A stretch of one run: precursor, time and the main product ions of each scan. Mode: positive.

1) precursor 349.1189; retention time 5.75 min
• 95.0791|593
• 121.0653|941
• 132.0670|767
• 268.1210|999
• 272.1466|651
• 287.1562|608
• 329.2408|666
• 330.0617|608
• 330.1456|724
• 347.1574|811

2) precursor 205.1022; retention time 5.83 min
• 91.0505|327
• 103.0513|999
• 104.0529|61
• 105.0635|97
• 114.0410|119
• 115.0620|69
• 117.0562|94
• 120.0793|890
• 130.0654|87
• 132.0800|111

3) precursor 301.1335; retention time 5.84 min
• 103.0551|83
• 115.0527|99
• 130.0619|438
• 142.0610|45
• 267.1065|50
• 282.0953|41
• 283.0987|49
• 283.1874|119
• 284.1006|447
• 285.1200|999

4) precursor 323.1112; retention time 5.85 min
• 101.0222|127
• 121.0262|269
• 130.0599|137
• 144.0767|210
• 150.0716|149
• 264.0066|186
• 305.0956|151
• 306.1538|142
• 321.1635|296
• 323.1119|999

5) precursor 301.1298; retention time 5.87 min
• 95.0071|57
• 95.0521|64
• 103.0526|64
• 115.0551|144
• 130.0644|999
• 131.0797|54
• 283.1261|84
• 284.1013|966
• 285.1204|814
• 286.1156|59

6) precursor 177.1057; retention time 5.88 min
• 75.0322|539
• 102.0488|430
• 103.0498|999
• 108.0772|480
• 110.0563|380
• 118.0587|310
• 120.0493|330
• 121.0604|420
• 132.0730|330
• 173.8593|430

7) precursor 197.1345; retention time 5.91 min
• 98.0561|999
• 99.0635|92
• 100.0722|332
• 108.0748|75
• 109.0831|50
• 124.1117|644
• 141.1366|132
• 154.0801|104
• 169.1369|160
• 197.1377|64

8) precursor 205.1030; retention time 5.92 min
• 91.0509|199
• 103.0523|999
• 104.0564|98
• 114.0428|162
• 117.0555|122
• 118.0580|77
• 120.0785|877
• 121.0821|98
• 131.0485|91
• 132.0822|141

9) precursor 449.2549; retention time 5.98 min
• 108.0413|117
• 154.0811|106
• 302.1705|99
• 303.1489|129
• 320.2036|125
• 321.1825|130
• 359.2092|87
• 383.0498|263
• 447.1880|174
• 449.2604|999

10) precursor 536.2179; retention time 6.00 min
• 137.0798|259
• 296.0407|234
• 309.1106|209
• 338.0923|228
• 340.1228|234
• 342.0536|999
• 448.1917|613
• 465.1559|250
• 473.1451|209
• 510.1713|335

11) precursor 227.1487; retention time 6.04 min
• 98.0453|237
• 103.0251|156
• 105.0473|226
• 113.0694|999
• 114.0752|278
• 115.0556|237
• 124.1120|245
• 136.1051|146
• 181.1255|182
• 211.0780|143

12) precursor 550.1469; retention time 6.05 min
• 113.0693|346
• 274.1186|530
• 275.1101|296
• 282.1272|304
• 323.1094|999
• 325.1215|292
• 433.1392|334
• 462.1034|338
• 463.1065|330
• 548.2104|450

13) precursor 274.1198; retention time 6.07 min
• 107.0449|385
• 115.0590|263
• 130.0662|895
• 131.0685|181
• 144.0828|134
• 182.0756|139
• 255.1170|427
• 259.1022|144
• 272.1310|286
• 274.1219|999

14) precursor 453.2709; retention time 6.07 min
• 95.0546|352
• 108.0440|249
• 113.0748|999
• 114.0941|333
• 124.1143|403
• 132.0597|413
• 153.1390|394
• 273.1178|267
• 293.0647|366
• 437.2087|272

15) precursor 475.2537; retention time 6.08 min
• 91.0511|739
• 120.0768|999
• 125.0638|170
• 130.0558|182
• 146.0544|195
• 249.1262|275
• 291.1271|192
• 377.1406|198
• 388.1202|343
• 457.1290|269

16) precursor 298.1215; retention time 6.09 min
• 102.0944|273
• 103.0510|114
• 106.0553|148
• 169.0734|175
• 253.0959|284
• 265.0966|311
• 278.1203|123
• 281.0767|222
• 283.1040|289
• 298.1245|999

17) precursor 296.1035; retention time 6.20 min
• 94.0583|636
• 108.0709|463
• 115.9539|427
• 120.0307|445
• 123.0724|681
• 128.0482|445
• 130.0658|599
• 143.0669|454
• 280.1564|581
• 281.0759|999

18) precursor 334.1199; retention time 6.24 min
• 105.0625|111
• 113.0337|191
• 117.0652|140
• 130.0706|260
• 270.1200|999
• 271.1287|340
• 315.1682|156
• 316.1279|109
• 318.1291|131
• 332.1643|169

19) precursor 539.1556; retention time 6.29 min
• 107.0470|57
• 117.0685|58
• 144.0796|74
• 294.0885|60
• 296.0938|321
• 301.1411|63
• 476.1595|63
• 521.1509|256
• 522.1383|55
• 539.1487|999

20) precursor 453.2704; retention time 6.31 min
• 103.0463|132
• 114.0774|610
• 121.0923|157
• 124.1154|403
• 136.1090|121
• 137.1086|142
• 143.0740|134
• 153.1411|132
• 227.1381|999
• 275.1576|131

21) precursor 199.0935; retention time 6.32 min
• 103.0422|268
• 126.0479|491
• 127.0521|999
• 128.0492|923
• 129.0508|353
• 145.0645|303
• 153.0512|247
• 154.0649|637
• 155.0620|805
• 181.0797|392

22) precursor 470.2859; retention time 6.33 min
• 111.0876|56
• 114.0597|130
• 124.1144|72
• 130.0638|999
• 131.0672|50
• 132.0782|32
• 136.1093|83
• 227.1398|151
• 244.1081|30

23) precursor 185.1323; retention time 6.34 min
• 97.0608|289
• 97.9685|312
• 103.0535|312
• 107.0723|375
• 108.0402|180
• 112.1064|999
• 113.0350|242
• 118.0739|406
• 124.9714|195
• 131.0630|289

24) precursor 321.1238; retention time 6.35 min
• 105.0307|227
• 107.0511|156
• 117.0639|214
• 143.0744|166
• 181.0663|227
• 182.1017|166
• 301.1401|239
• 303.1412|536
• 319.1594|198
• 321.1201|999

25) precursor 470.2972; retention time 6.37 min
• 113.0628|82
• 114.0822|176
• 124.1106|129
• 126.1226|37
• 130.0643|999
• 131.0676|119
• 136.1069|48
• 153.1435|41
• 227.1375|188
• 228.1391|39

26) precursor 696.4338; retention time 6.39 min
• 153.1392|68
• 181.1367|90
• 227.1471|135
• 453.2719|999
• 454.2735|332
• 455.2750|46

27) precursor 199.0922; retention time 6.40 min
• 126.0475|420
• 127.0536|999
• 128.0506|927
• 129.0431|405
• 145.0625|290
• 146.0577|226
• 153.0583|254
• 154.0674|609
• 155.0618|855
• 181.0771|691

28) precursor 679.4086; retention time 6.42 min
• 227.1384|94
• 451.2107|114
• 452.1186|310
• 453.1050|130
• 453.2670|999
• 454.0696|103
• 454.2657|289
• 455.1589|128
• 496.2307|117
• 504.1916|161

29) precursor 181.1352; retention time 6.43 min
• 92.0538|441
• 93.0766|387
• 94.0737|666
• 103.0543|333
• 106.0655|342
• 111.0819|306
• 121.0608|999
• 124.1179|405
• 127.0444|468
• 154.1209|252

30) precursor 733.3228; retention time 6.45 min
• 299.0691|125
• 322.0862|93
• 504.1630|66
• 505.1811|61
• 506.1831|999
• 507.1857|713
• 508.1898|178
• 524.1959|273
• 525.1915|113
• 548.2197|131

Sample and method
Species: Bacillus
Acquired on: micrOTOF-Q II
Medium: A1 liquid medium
Setting: marine, Antarctica
Method: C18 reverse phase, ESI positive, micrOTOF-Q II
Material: bacterial culture extract
Extract: ethyl acetate
Insecticidal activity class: C
Data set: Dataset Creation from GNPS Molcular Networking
